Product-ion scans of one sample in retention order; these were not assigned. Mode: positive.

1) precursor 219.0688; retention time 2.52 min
  Product m/z rel. int. [%]
     219.0689           100
     190.0649            31
     168.0522            19
     139.0504            12
     161.0626             8
     155.0434             6
     146.0413             5
     159.0493             5
     148.0550             4
     181.0608             4
     196.0661             4
     195.0504             3
     152.0568             2
     135.0494             2
     182.0592             2
     196.0906             1
     113.0368             1
     207.0511             1
     205.9635             1
     177.0958             1
     191.0599             1
     163.0259             1
     173.2236             1
     200.9845             1
     117.0369             1
     115.0229             1
     116.0116             1
     149.0069             1
     151.0308             1
     184.9978             1
     117.0665             1
     157.0117             1
     171.9865             1
     201.9684             1
      79.0193             1
     133.0333             1

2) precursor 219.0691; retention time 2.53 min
  Product m/z rel. int. [%]
     219.0684           100
     190.0657            25
     168.0528            16
     161.0654            10
     155.0460             7
     181.0605             5
     133.0322             5
     126.0394             3
     190.0180             3
     139.0496             3
     146.0393             3
     177.0492             3
     135.0439             3
     130.0434             2
     117.0383             2
     172.0333             2
     184.0436             2
     205.0835             2
     128.0735             2
     196.0529             1
     156.0522             1
     159.0342             1
     207.0526             1
     154.0241             1
     134.9506             1
     149.0220             1
     163.0276             1
     177.0018             1
     158.1091             1
     150.9865             1
     139.0770             1
     189.0891             1
     195.0503             1
     196.9836             1
     181.0233             1

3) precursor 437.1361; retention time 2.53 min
  Product m/z rel. int. [%]
     437.1364           100
     435.2187            15
     379.1265            11
     159.0311             7
     247.0826             5
     221.0695             5
     291.1095             5
     207.0513             5
     163.0251             4
     321.1216             4
     177.0424             4
     277.0938             4
     345.0467             3
     219.0495             3
      79.0997             3
     328.9230             3
     263.0610             3
     225.0616             3
     413.8882             2
     222.0705             2
     391.1827             2
     353.9668             2
     366.9852             2
     393.1475             2
     336.1532             2
     101.0557             2
     259.0804             2
     400.1420             2
     180.0986             2
     274.1227             2
     293.0077             2
     311.1670             2
     221.1119             2
     251.0812             2
     144.0424             2
     241.1188             2

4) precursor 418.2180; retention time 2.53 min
  Product m/z rel. int. [%]
     103.0369           100
     399.1851            82
     416.2128            49
     353.1787            49
     363.1620            46
     191.0905            30
     235.1153            28
     147.0627            25
     400.1898            18
     279.1429            13
     103.0732            12
     323.1680            11
      89.0580            10
     133.0836            10
     163.0946             8
     207.1216             6
     354.1837             6
      87.0423             6
     305.1570             6
     295.1713             5
     104.0409             5
     177.1112             5
     297.1515             4
     121.0843             4
     251.1469             4
     131.0676             4
     341.1787             4
     401.1925             4
     119.0682             3
     418.2141             3
     147.1000             3
     313.1837             3
     371.1948             3
     192.0926             3
     209.1007             2
     175.0973             2

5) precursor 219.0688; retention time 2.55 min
  Product m/z rel. int. [%]
     219.0693           100
     168.0539            20
     190.0668            14
     146.0414             8
     181.0597             5
     207.0546             3
     161.0635             3
     108.0337             3
     139.0508             3
     159.0520             3
     151.0713             3
     160.0402             3
     155.0357             3
     103.0418             3
     126.0403             3
     128.0414             3
     131.0846             2
     133.0143             2
     177.0548             2
     177.0312             2
     188.0538             2
     195.0495             2
     202.0210             2
     190.1319             2
     143.9935             2
     140.9632             2
     132.9623             1

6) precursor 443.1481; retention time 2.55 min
  Product m/z rel. int. [%]
     443.1475           100
     385.1411            30
     428.2537            29
     423.1388            17
     103.0367            14
     102.0522            14
     424.1548            13
      89.0583            13
     422.2250            11
     203.1345            10
     398.1180            10
     160.0774            10
     441.2437            10
     440.2291             9
     193.1041             8
     134.0801             8
     237.9970             8
     355.0863             8
     227.1283             8
     391.0640             8
     111.0416             8
     261.1059             8
     229.1520             7
     272.1660             7
     276.1382             7
     304.1464             7
     433.4993             7
     189.1735             7
     204.0319             7
     215.1390             7
     202.1514             7
     233.2449             7
     262.0148             7
     195.0728             7
     227.0906             7
     332.0734             7

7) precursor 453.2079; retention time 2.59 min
  Product m/z rel. int. [%]
     451.2144           100
     393.2094            14
     453.2124            12
     394.2122             3

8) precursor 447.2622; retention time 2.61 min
  Product m/z rel. int. [%]
     429.2321           100
     103.0371            34
     133.0838            27
     430.2349            23
      89.0576            23
     177.1106            13
     393.2081            13
     447.2617            11
     147.0637             8
     235.1152             8
     191.0886             8
      87.0428             7
     383.2299             6
     131.0684             4
     175.0952             4
     431.2363             4
     221.1358             4
     411.2191             3
     279.1407             3
     207.1229             3
     323.1692             3
     265.1632             2
     134.0868             2
     385.2045             2

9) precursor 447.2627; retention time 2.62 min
  Product m/z rel. int. [%]
     429.2324           100
     103.0369            36
     133.0840            26
      89.0577            25
     430.2362            23
     447.2632            13
     177.1102            13
     393.2097            11
     191.0895             9
     235.1146             9
     147.0634             8
      87.0416             8
     131.0676             6
     383.2253             4
     431.2364             4
     411.2217             4
     175.0941             4
     221.1351             4
     279.1436             3
     207.1218             3
     385.2068             3
     134.0883             3
     163.0947             2
     323.1696             2

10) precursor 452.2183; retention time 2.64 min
  Product m/z rel. int. [%]
     452.2180           100
     393.2095            46
     394.2121             7
     395.2128             2

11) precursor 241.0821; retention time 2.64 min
  Product m/z rel. int. [%]
     241.0827           100
     168.0521            29
     212.0799            20
     161.0637            17
     190.0650            15
     203.0749            14
     146.0393            13
     181.0587            12
     139.0522             8
     218.0808             7
     207.0528             7
     221.0680             6
     126.0390             5
     177.0530             4
     183.0739             4
     146.0179             4
     133.0145             3
     159.0461             3
     163.0294             3
     213.0768             3
     189.0362             3
     152.0559             2
     115.0074             2
     155.0453             2
     181.0864             2
     121.0988             2
     103.0275             2
     145.0152             2
     123.0133             2
     143.9778             2
     154.0263             2
     120.0262             1
     182.0639             1
     156.0444             1

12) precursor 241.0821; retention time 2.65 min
  Product m/z rel. int. [%]
     241.0808           100
     161.0628            22
     190.0661            20
     212.0796            18
     168.0544            16
     181.0601            16
     146.0397            15
     139.0523            14
     126.0402            13
     148.0554            11
     183.0773             9
     159.0490             9
     203.0743             8
     152.0601             7
     132.0411             6
     218.0800             6
     103.0363             4
     177.0540             4
     233.0671             4
     174.0721             4
     208.0573             4
     195.0510             3
     155.0438             3
     219.0793             3
     150.9904             3
     207.0536             3
     102.0075             3
     163.0272             3
     204.0729             3
     229.9746             3
     231.0519             3
     133.0287             2
     147.0494             2
     153.0292             2
     133.0153             2
     140.0263             2

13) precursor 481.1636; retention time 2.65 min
  Product m/z rel. int. [%]
     481.1618           100
     479.2449            31
     478.3090             4
     423.1564             4
     461.2781             4
     393.2060             4
     177.0417             3
     221.0740             3
     479.3242             3

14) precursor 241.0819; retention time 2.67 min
  Product m/z rel. int. [%]
     241.0834           100
     168.0531            42
     212.0789            34
     161.0634            14
     159.0477            14
     100.0283             9
     218.0831             9
     233.0789             9
     183.0797             7
     146.0375             6
     208.0568             6
     103.0348             6
     142.0356             6
     103.0193             6
     139.0533             6
     198.9997             6
     117.0336             5
     229.0824             5
     177.0572             5
     233.0331             5
     205.0316             5
     144.9789             4
     166.0492             4
     148.0501             4
     175.0409             4
     207.0512             4
     181.0633             4
     206.0922             4
      91.0515             3
     193.0671             3
     157.0115             3
     191.0705             3
     173.0655             3
     110.9624             3

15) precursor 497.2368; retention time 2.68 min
  Product m/z rel. int. [%]
     497.2329           100
     495.2439             7
     249.1162             2
     251.0791             1
     459.2855             1
     494.2792             1
     191.8357             1
     321.1187             1
     423.9629             1
     454.2731             1
     227.1020             1
     450.1441             1
     207.1348             1
     347.2340             1
     391.1335             1
     407.1971             1
     419.1125             1
     332.0317             1
     385.9037             1
     391.2762             1
     276.0751             1
     491.0934             1
     290.1289             1
     399.1082             1
      86.0534             1
     129.0880             1
     156.9405             1
     221.0280             1
     327.1585             1
     446.0770             1
     189.0350             1
     372.0528             1
     445.6529             1
     495.1670             1

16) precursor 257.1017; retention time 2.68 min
  Product m/z rel. int. [%]
     257.1018           100
     147.0354            67
     205.0139            40
     249.0403            37
     138.0310            27
     204.0691            23
     182.0584            21
      89.0567            20
     235.0882            18
     178.9993            15
     146.0368            12
     160.9855            12
     133.0203            11
     219.0257            10
     135.0291            10
     100.9031             9
     148.0378             9
     175.0024             8
     247.0262             8
     235.0639             7
     220.0363             7
     203.0737             6
     107.0698             6
     124.0217             6
     160.0452             6
     203.0181             6
     160.0172             5
     207.0108             5
     246.0725             5
     149.0453             5
     195.1063             5
     232.0294             5

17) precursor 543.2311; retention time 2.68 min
  Product m/z rel. int. [%]
     497.2261           100
     277.0947            18
     498.2288            17
     207.0531            11
     251.0802            11
     233.0684             9
     189.0431             6
     453.2019             6
     163.0263             5
     403.0952             5
     499.2360             5
     543.2249             4
     303.1097             4
     321.1221             3
     145.0163             3
     454.2084             3
     541.2668             3
     385.0834             2
     278.0948             2
     409.1807             2

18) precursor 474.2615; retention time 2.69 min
  Product m/z rel. int. [%]
     459.2790           100
     133.0838            39
      89.0577            36
     177.1102            19
     460.2833            14
     221.1366             7
     103.0369             4
     265.1628             4
     415.2534             3
      87.0417             3
     371.2247             2
     131.0685             2

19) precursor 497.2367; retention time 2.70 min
  Product m/z rel. int. [%]
     495.2405           100
     497.2375            13
     437.2353            11
     438.2392             2

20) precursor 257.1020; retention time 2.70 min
  Product m/z rel. int. [%]
     257.1044           100
     205.0887            54
     174.0725            50
     147.0342            48
     227.1010            48
     183.0767            46
     160.0446            40
     182.0569            36
     146.0401            28
     161.0640            27
     168.0510            26
     181.0614            24
     204.0698            22
     205.0118            21
     203.0739            19
     152.0568            17
     145.0158            14
     235.0933            14
     176.9829            13
     116.9630            12
     195.0533            12
     218.0997            12
     225.0869            12
     155.0522            12
     249.0410            12
     196.0879            11
     229.0964            11
     132.9548            10
     190.0668            10
     207.0547            10
     234.0940            10
     178.9945            10
     251.0780            10
     139.0421             9
     248.0321             9
     231.0316             8

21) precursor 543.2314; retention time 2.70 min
  Product m/z rel. int. [%]
     497.2258           100
     498.2285            19
     207.0520            15
     403.0976            14
     277.0940            13
     251.0823            11
     499.2296            11
     233.0669             8
     189.0411             8
     385.0823             6
     404.0964             5
     163.0257             5
     321.1149             5
     409.1720             5
     303.1052             5
     453.1988             4
     145.0159             4
     500.2206             4
     208.0599             3
     481.2497             3
     365.1479             2
     497.1626             2

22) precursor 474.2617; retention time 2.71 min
  Product m/z rel. int. [%]
     459.2792           100
     133.0840            40
      89.0576            33
     177.1103            23
     103.0368            16
     460.2828            13
     221.1364            10
     265.1633             5
     474.2629             4
     235.1160             4
     147.0630             4
      87.0421             4
     191.0897             3
     415.2524             3
     131.0681             3
     309.1892             3
     371.2260             3
     175.0951             3
     134.0878             2

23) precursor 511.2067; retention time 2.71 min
  Product m/z rel. int. [%]
     511.2076           100
     509.2197            64
     451.2155            14
     207.0531             7
     233.0677             5
     251.0815             4
     393.2050             4
     163.0229             3
     277.0974             3
     452.2229             3
     409.1786             2
     423.1884             2
     181.0385             2
     321.1251             2
     453.2302             2
     189.0364             2
     222.0183             2
     221.0009             1
     345.1541             1

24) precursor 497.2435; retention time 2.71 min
  Product m/z rel. int. [%]
     495.2403           100
     437.2341            12
     497.2421             6
     438.2394             3

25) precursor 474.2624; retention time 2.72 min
  Product m/z rel. int. [%]
     459.2801           100
     133.0838            62
      89.0578            52
     103.0368            34
     177.1105            31
     460.2830            12
     221.1362            10
     147.0633            10
      87.0425             7
     235.1149             7
     191.0892             7
     474.2623             7
     131.0676             6
     175.0957             5
     265.1628             4
     427.2536             3
     207.1207             3
     415.2514             3
     283.1723             3
     371.2272             3
     134.0884             3
     279.1432             3
     239.1450             3
     309.1902             2
     163.0962             2
      90.0615             2
     353.2162             2

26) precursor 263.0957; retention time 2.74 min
  Product m/z rel. int. [%]
     263.0954           100
     203.0743            20
     181.0631            17
     225.0894            17
     161.0642            15
     183.0768            14
     146.0395            14
     212.0848            11
     190.0657            10
     234.0952            10
     168.0553            10
     155.0439             9
     159.0484             9
     139.0512             6
     251.0761             5
     120.0222             5
     207.0529             4
     177.0450             4
     126.0421             4
     145.0125             4
     103.0361             3
     240.0938             3
     152.0598             3
     190.0466             3
     137.0356             3
     204.0738             3
     189.0401             2
     102.9686             2
     151.0239             2
     169.0572             2
     100.8732             2
     153.0508             2
     191.0695             2
     225.0526             2
     148.0559             2
     147.0621             2

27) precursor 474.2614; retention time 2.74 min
  Product m/z rel. int. [%]
     459.2799           100
      89.0575            86
     133.0838            67
     103.0370            52
     177.1108            44
     460.2858            15
      87.0414            12
     147.0640            12
     474.2652            11
     191.0906            11
     221.1375            11
     235.1166            10
     131.0682            10
     134.0884             6
     175.0936             6
     265.1646             5
     207.1213             4
     427.2561             4
     429.2340             4
      90.0613             4
     283.1751             3
     371.2271             3
     119.0666             3
     239.1473             3
     309.1911             3
     279.1389             2
     178.1149             2
     163.0972             2
     219.1190             2
     353.2057             2

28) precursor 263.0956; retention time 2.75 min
  Product m/z rel. int. [%]
     263.0955           100
     168.0517            18
     146.0401            18
     203.0731            18
     161.0617            13
     190.0673            12
     181.0584            10
     183.0750            10
     212.0770             8
     207.0504             7
     205.0902             7
     233.0649             7
     240.0945             6
     225.0883             6
     159.0489             5
     120.0251             5
     126.0408             5
     139.0485             4
     148.0554             4
     234.0971             4
     103.0359             4
     152.0593             4
     221.0659             3
     229.9926             3
      88.0163             3
     155.0428             3
     247.0789             3
     195.0541             3
     188.0936             3
     129.0162             3
     250.1030             3
     177.0430             3
     199.0348             3
     232.1130             3
     147.0529             3
     196.0920             3

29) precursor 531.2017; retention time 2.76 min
  Product m/z rel. int. [%]
     528.2960           100
     531.2026            24
     529.3000            19
     473.1943             9
     279.1133             9
     527.2862             6
      89.0579             5
     528.1755             5
     511.2057             4
     282.0690             3
     529.1917             3
     529.2077             3
     233.0540             2
     355.0613             2
     510.1966             2
     511.1597             2

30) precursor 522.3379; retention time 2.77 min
  Product m/z rel. int. [%]
     503.3059           100
     520.3325            94
     133.0840            47
      89.0577            46
     177.1104            25
     504.3091            24
     271.1296             9
     221.1364             7
     505.3120             5
     522.3383             5
     265.1633             5
     309.1899             4
     459.2781             4
      87.0422             3
     134.0870             3
     178.1134             2
     415.2530             2
     131.0681             2
     353.2156             2

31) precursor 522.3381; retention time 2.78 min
  Product m/z rel. int. [%]
     503.3061           100
     520.3323            92
     133.0842            50
      89.0577            45
     504.3098            23
     177.1104            22
     271.1292            11
     221.1370             8
     505.3116             5
     522.3383             5
     265.1637             5
     309.1897             4
      87.0422             3
     459.2802             3
     131.0684             3
     134.0874             3
     353.2151             2
     415.2526             2
     178.1139             2
      90.0613             2

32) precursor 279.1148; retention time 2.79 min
  Product m/z rel. int. [%]
     279.1147           100
     147.0376            41
     160.0440            34
     204.0708            28
     179.0004            19
     205.0171            18
     182.0580            18
     161.0624            17
     249.0373            14
      89.0564            14
     174.0715            11
     227.1006            11
     205.0836            11
     222.0227             9
     138.0314             9
     226.0827             9
     120.0781             9
     181.0361             8
     181.0603             8
     152.0551             8
     148.0394             7
     247.1042             6
     160.9885             6
     277.0848             5
     233.0658             5
     181.0021             5
     253.0601             5
     182.0319             4
     251.0884             4
     145.0115             4
     134.9600             4
     189.0408             4
     156.8864             4
     168.0525             4
     235.0925             4

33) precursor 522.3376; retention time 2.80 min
  Product m/z rel. int. [%]
     503.3057           100
     520.3324            95
     133.0838            44
      89.0577            43
     504.3091            23
     177.1105            22
     221.1367             8
     522.3370             5
     505.3126             5
     271.1289             4
     265.1641             4
     309.1894             3
     459.2784             3
      87.0421             3
     134.0877             3
     415.2510             2

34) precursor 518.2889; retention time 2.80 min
  Product m/z rel. int. [%]
     503.3057           100
     133.0841            48
      89.0578            40
     177.1105            23
     504.3094            16
     103.0371            15
     221.1366             8
     265.1629             5
      87.0422             5
     131.0680             3
     518.2880             3
     309.1874             3
     147.0635             3
     235.1158             3
     134.0878             3
     191.0898             2
     459.2789             2
     175.0944             2
     415.2534             2

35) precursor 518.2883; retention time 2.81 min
  Product m/z rel. int. [%]
     503.3052           100
     133.0840            58
      89.0576            48
     177.1102            31
     103.0369            27
     504.3089            16
     221.1375            11
      87.0418             8
     191.0894             7
     147.0627             6
     235.1145             6
     518.2878             6
     265.1633             5
     131.0688             5
     309.1898             5
     175.0942             4
     459.2799             3
     353.2164             3
     134.0874             3
     415.2537             3
     178.1132             3
      90.0621             3
     279.1422             2
     327.2002             2
     219.1234             2

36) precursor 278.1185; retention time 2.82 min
  Product m/z rel. int. [%]
     278.1193           100
     205.0897            14
     139.0518             8
     227.1045             6
     161.0629             6
     196.0821             6
     251.0803             5
     225.0864             5
     146.0409             5
     183.0759             4
     234.0888             4
     203.0766             4
     163.0253             4
     218.0959             4
     160.0448             4
     155.0463             3
     249.1123             3
     168.0524             3
     181.0636             3
     189.0448             3
     181.0397             2
     207.0566             2
     212.0746             2
     233.0685             2
     159.0473             2
     145.0145             2
      89.0567             2
     240.0903             2
     204.0754             2
     177.0521             2
     152.0543             1
     175.1086             1
     128.0049             1
     182.0651             1
     160.0155             1
     249.0384             1

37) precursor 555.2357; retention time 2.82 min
  Product m/z rel. int. [%]
     553.2467           100
     555.2421            15
     495.2408            14
     437.2331             5
     496.2431             3

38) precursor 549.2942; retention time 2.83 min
  Product m/z rel. int. [%]
     103.0370           100
     531.2647            70
     549.2941            45
     495.2410            42
     147.0631            20
     133.0844            20
     485.2591            19
     235.1166            18
     191.0895            17
     532.2692            16
     437.2332            15
      89.0569            12
     177.1106            10
     279.1420            10
     323.1691             9
      87.0417             8
     163.0935             8
     131.0689             7
     547.3331             6
     104.0401             6
     207.1204             5
     103.0732             4
     119.0681             4
     367.1965             4
     411.2201             4
     533.2703             4
     147.0995             4
     496.2429             4
     486.2589             3
     175.0957             3
     121.0837             3
     429.2327             3
     236.1188             2
     427.2522             2
     297.1548             2

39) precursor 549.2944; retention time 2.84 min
  Product m/z rel. int. [%]
     547.3322           100
     133.0841            88
      89.0577            71
     177.1101            56
     103.0369            23
     221.1369            18
     531.2645            16
     549.2952            13
     495.2415            12
     265.1623            10
      87.0420             7
     131.0686             6
     134.0877             6
     503.3058             6
     353.2162             6
     175.0948             6
     309.1904             5
     437.2368             5
     459.2786             5
     235.1161             4
      90.0609             4
     178.1138             4
     147.0627             4
     191.0891             4
     371.2265             4
     485.2566             4
     283.1747             4
     327.2000             3
     532.2708             3
     397.2455             3
     279.1437             3
     239.1482             2
     219.1212             2
     415.2508             2
     441.2691             2
     222.1400             2

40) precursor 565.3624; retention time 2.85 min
  Product m/z rel. int. [%]
     547.3325           100
     133.0841            55
      89.0577            51
     565.3620            42
     548.3351            25
     177.1105            21
     221.1361             6
     549.3372             5
      87.0422             5
     293.1432             4
     134.0878             4
     309.1889             3
     265.1623             3
     503.3071             3
     131.0687             3
     175.0939             3
      90.0610             2
     397.2424             2
     353.2145             2

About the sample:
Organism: Homo sapiens
MS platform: maXis
Study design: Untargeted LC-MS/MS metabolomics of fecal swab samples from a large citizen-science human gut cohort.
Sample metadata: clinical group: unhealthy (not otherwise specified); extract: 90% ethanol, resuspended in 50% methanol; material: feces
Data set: AmericanGut3K dataset
